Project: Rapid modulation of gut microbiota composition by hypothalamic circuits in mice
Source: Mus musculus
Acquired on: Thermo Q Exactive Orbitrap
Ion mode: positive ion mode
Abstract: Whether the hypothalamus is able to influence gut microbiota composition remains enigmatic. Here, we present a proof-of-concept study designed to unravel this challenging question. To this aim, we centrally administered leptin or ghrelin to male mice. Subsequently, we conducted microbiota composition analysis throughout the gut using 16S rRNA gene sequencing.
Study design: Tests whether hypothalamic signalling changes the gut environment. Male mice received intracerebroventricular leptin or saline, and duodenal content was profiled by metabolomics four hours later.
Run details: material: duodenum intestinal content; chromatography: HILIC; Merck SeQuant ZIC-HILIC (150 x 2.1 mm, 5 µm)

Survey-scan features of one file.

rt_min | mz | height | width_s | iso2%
7.25 | 67.042 | 4.2e5 | 68 | -
7.25 | 475.291 | 2.2e5 | 13 | -
7.25 | 514.302 | 2.1e5 | 13 | -
7.25 | 72.044 | 3.7e4 | 29 | -
7.30 | 497.133 | 1.6e6 | 20 | -
7.30 | 415.291 | 1.5e6 | 23 | -
7.30 | 130.123 | 1.1e6 | 20 | -
7.30 | 144.102 | 9.8e5 | 16 | -
7.30 | 86.096 | 8.5e5 | 13 | -
7.30 | 514.160 | 7.6e5 | 20 | -
7.30 | 441.307 | 6.3e5 | 13 | -
7.30 | 224.095 | 5.5e5 | 13 | -
7.30 | 350.101 | 5.0e5 | 16 | -
7.30 | 142.123 | 4.8e5 | 26 | -
7.30 | 202.144 | 4.8e5 | 16 | -
7.30 | 215.139 | 4.6e5 | 16 | -
7.30 | 439.291 | 4.5e5 | 13 | -
7.30 | 387.260 | 4.4e5 | 13 | -
7.30 | 380.217 | 3.8e5 | 13 | -
7.30 | 836.542 | 3.7e5 | 13 | -
7.30 | 540.375 | 3.3e5 | 13 | -
7.30 | 162.058 | 2.6e5 | 39 | -
7.30 | 447.260 | 2.5e5 | 13 | -
7.30 | 196.097 | 2.4e5 | 16 | -
7.30 | 247.165 | 2.2e5 | 10 | -
7.30 | 202.089 | 2.0e5 | 23 | -
7.30 | 449.276 | 1.8e5 | 13 | -
7.30 | 61.029 | 1.7e5 | 16 | -
7.30 | 152.107 | 1.7e5 | 23 | -
7.30 | 166.053 | 1.6e5 | 13 | -
7.30 | 332.207 | 1.5e5 | 13 | -
7.30 | 385.280 | 1.3e5 | 13 | -
7.30 | 73.076 | 1.2e5 | 36 | -
7.30 | 111.055 | 1.1e5 | 46 | -
7.30 | 83.052 | 9.8e4 | 111 | -
7.30 | 290.196 | 9.7e4 | 13 | -
7.30 | 410.209 | 9.2e4 | 23 | -
7.30 | 110.060 | 8.5e4 | 16 | -
7.30 | 228.196 | 8.3e4 | 46 | -
7.30 | 152.070 | 8.2e4 | 65 | -
7.30 | 256.175 | 6.0e4 | 29 | -
7.30 | 294.227 | 5.4e4 | 26 | -
7.30 | 94.065 | 4.6e4 | 13 | -
7.30 | 166.080 | 4.4e4 | 39 | -
7.35 | 221.095 | 1.3e6 | 13 | -
7.35 | 118.086 | 1.2e6 | 23 | -
7.35 | 83.058 | 1.2e6 | 62 | -
7.35 | 362.208 | 1.2e6 | 26 | -
7.35 | 160.124 | 6.2e5 | 30 | -
7.35 | 812.543 | 4.6e5 | 13 | -
7.35 | 130.050 | 3.9e5 | 117 | -
7.35 | 659.412 | 3.5e5 | 13 | -
7.35 | 88.087 | 3.0e5 | 13 | -
7.35 | 218.103 | 2.0e5 | 13 | -
7.35 | 306.279 | 1.8e5 | 59 | -
7.35 | 445.247 | 1.8e5 | 13 | -
7.35 | 316.175 | 1.7e5 | 13 | -
7.35 | 83.053 | 1.7e5 | 16 | -
7.35 | 168.077 | 1.7e5 | 65 | -
7.35 | 231.158 | 1.6e5 | 20 | -
7.35 | 142.086 | 1.2e5 | 36 | -
7.35 | 131.090 | 1.2e5 | 46 | -
7.35 | 227.175 | 1.1e5 | 29 | -
7.35 | 170.092 | 1.1e5 | 20 | -
7.35 | 814.555 | 1.0e5 | 13 | -
7.35 | 165.102 | 9.6e4 | 20 | -
7.35 | 173.092 | 6.8e4 | 16 | -
7.35 | 134.081 | 4.7e4 | 39 | -
7.35 | 92.037 | 4.3e4 | 98 | -
7.35 | 131.092 | 3.8e4 | 16 | -
7.41 | 160.126 | 1.4e6 | 26 | -
7.41 | 788.543 | 1.1e6 | 20 | 17
7.41 | 112.050 | 7.0e5 | 13 | -
7.41 | 304.168 | 3.8e5 | 13 | -
7.41 | 270.085 | 3.7e5 | 10 | -
7.41 | 210.112 | 2.9e5 | 20 | -
7.41 | 141.102 | 1.7e5 | 33 | -
7.41 | 212.149 | 1.3e5 | 49 | -
7.41 | 84.044 | 1.3e5 | 81 | -
7.41 | 220.100 | 1.1e5 | 23 | -
7.41 | 300.201 | 8.6e4 | 43 | -
7.41 | 357.355 | 7.5e4 | 45 | -
7.41 | 148.097 | 6.7e4 | 32 | -
7.46 | 161.130 | 6.9e5 | 10 | -
7.46 | 514.359 | 3.3e5 | 23 | -
7.46 | 431.265 | 2.9e5 | 13 | -
7.46 | 390.202 | 2.9e5 | 16 | -
7.46 | 416.295 | 2.8e5 | 23 | -
7.46 | 86.060 | 2.7e5 | 52 | -
7.46 | 505.193 | 2.2e5 | 13 | -
7.46 | 118.123 | 2.0e5 | 26 | -
7.46 | 232.167 | 1.9e5 | 20 | -
7.46 | 160.120 | 1.8e5 | 20 | -
7.46 | 187.108 | 1.7e5 | 20 | -
7.46 | 144.066 | 1.6e5 | 65 | -
7.46 | 122.060 | 1.1e5 | 43 | -
7.46 | 168.123 | 6.4e4 | 26 | -
7.46 | 114.055 | 5.2e4 | 55 | -
7.46 | 130.061 | 4.9e4 | 20 | -
7.46 | 195.088 | 3.8e4 | 20 | -
7.52 | 72.081 | 6.1e5 | 29 | -
7.52 | 222.097 | 5.6e5 | 13 | -
7.52 | 83.081 | 5.2e5 | 78 | -
7.52 | 88.039 | 4.1e5 | 49 | -
7.52 | 204.086 | 3.8e5 | 10 | -
7.52 | 76.076 | 1.8e5 | 16 | -
7.52 | 230.152 | 1.4e5 | 13 | -
7.52 | 125.071 | 1.4e5 | 43 | -
7.52 | 403.234 | 1.3e5 | 13 | -
7.52 | 344.227 | 1.3e5 | 49 | -
7.52 | 558.385 | 7.1e4 | 13 | -
7.52 | 282.279 | 7.0e4 | 23 | -
7.52 | 179.064 | 6.9e4 | 46 | -
7.52 | 81.064 | 5.7e4 | 72 | -
7.52 | 109.522 | 5.6e4 | 29 | -
7.52 | 97.040 | 5.1e4 | 33 | -
7.57 | 130.086 | 1.7e6 | 49 | -
7.57 | 130.159 | 1.5e6 | 46 | -
7.57 | 494.360 | 1.3e6 | 10 | -
7.57 | 160.139 | 1.3e6 | 36 | -
7.57 | 784.585 | 8.6e5 | 20 | -
7.57 | 70.065 | 4.6e5 | 26 | -
7.57 | 146.117 | 4.1e5 | 30 | -
7.57 | 359.228 | 3.8e5 | 13 | -
7.57 | 288.191 | 3.6e5 | 10 | -
7.57 | 279.079 | 3.5e5 | 10 | -
7.57 | 645.397 | 2.9e5 | 20 | -
7.57 | 459.317 | 2.2e5 | 26 | -
7.57 | 185.128 | 2.1e5 | 16 | -
7.57 | 186.124 | 2.0e5 | 16 | -
7.57 | 145.133 | 1.9e5 | 43 | -
7.57 | 350.207 | 1.9e5 | 33 | -
7.57 | 160.146 | 1.8e5 | 20 | -
7.57 | 129.066 | 1.8e5 | 114 | -
7.57 | 86.096 | 1.6e5 | 36 | -
7.57 | 353.324 | 1.6e5 | 46 | -
7.57 | 154.086 | 1.2e5 | 23 | -
7.57 | 159.113 | 1.1e5 | 16 | -
7.57 | 174.128 | 1.0e5 | 36 | -
7.57 | 89.507 | 9.1e4 | 49 | -
7.57 | 246.170 | 8.0e4 | 36 | -
7.57 | 153.066 | 7.6e4 | 43 | -
7.57 | 147.076 | 5.4e4 | 46 | -
7.57 | 195.113 | 5.4e4 | 36 | -
7.57 | 117.102 | 5.2e4 | 29 | -
7.57 | 120.102 | 4.6e4 | 26 | -
7.63 | 464.313 | 1.8e6 | 10 | -
7.63 | 88.076 | 1.4e6 | 43 | -
7.63 | 161.131 | 1.3e6 | 16 | -
7.63 | 160.187 | 8.2e5 | 20 | -
7.63 | 116.071 | 8.0e5 | 52 | -
7.63 | 792.553 | 7.9e5 | 10 | -
7.63 | 160.142 | 7.0e5 | 23 | -
7.63 | 526.359 | 5.5e5 | 13 | -
7.63 | 160.144 | 5.5e5 | 23 | -
7.63 | 160.122 | 4.8e5 | 26 | -
7.63 | 532.293 | 4.7e5 | 13 | -
7.63 | 160.080 | 4.5e5 | 30 | -
7.63 | 88.112 | 4.3e5 | 52 | -
7.63 | 348.194 | 3.6e5 | 13 | -
7.63 | 101.060 | 3.5e5 | 26 | -
7.63 | 171.149 | 2.8e5 | 46 | -
7.63 | 170.081 | 2.6e5 | 29 | -
7.63 | 240.123 | 2.2e5 | 13 | -
7.63 | 61.029 | 1.9e5 | 49 | -
7.63 | 459.263 | 1.4e5 | 20 | -
7.63 | 111.020 | 1.2e5 | 36 | -
7.63 | 139.087 | 1.2e5 | 52 | -
7.63 | 130.533 | 1.2e5 | 29 | -
7.63 | 168.065 | 1.2e5 | 26 | -
7.63 | 151.096 | 9.5e4 | 43 | -
7.63 | 213.160 | 9.3e4 | 49 | -
7.63 | 113.071 | 9.2e4 | 33 | -
7.63 | 128.071 | 9.1e4 | 46 | -
7.63 | 69.045 | 7.9e4 | 33 | -
7.63 | 96.044 | 6.5e4 | 36 | -
7.63 | 185.165 | 6.4e4 | 55 | -
7.63 | 155.118 | 6.1e4 | 52 | -
7.63 | 126.066 | 5.3e4 | 49 | -
7.63 | 98.096 | 4.1e4 | 26 | -
7.68 | 84.057 | 1.2e6 | 52 | -
7.68 | 376.223 | 9.8e5 | 20 | -
7.68 | 128.082 | 6.8e5 | 13 | -
7.68 | 221.095 | 6.6e5 | 13 | -
7.68 | 142.026 | 6.0e5 | 13 | -
7.68 | 796.583 | 5.2e5 | 13 | -
7.68 | 122.096 | 4.6e5 | 39 | -
7.68 | 373.244 | 4.2e5 | 13 | -
7.68 | 160.077 | 3.9e5 | 26 | -
7.68 | 232.154 | 3.8e5 | 23 | -
7.68 | 217.155 | 3.7e5 | 13 | -
7.68 | 614.330 | 2.7e5 | 20 | -
7.68 | 160.117 | 2.5e5 | 23 | -
7.68 | 304.102 | 2.4e5 | 16 | -
7.68 | 171.113 | 2.1e5 | 13 | -
7.68 | 109.076 | 1.9e5 | 16 | -
7.68 | 500.304 | 1.8e5 | 20 | -
7.68 | 127.087 | 1.5e5 | 43 | -
7.68 | 245.186 | 1.4e5 | 30 | -
7.68 | 201.123 | 1.4e5 | 26 | -
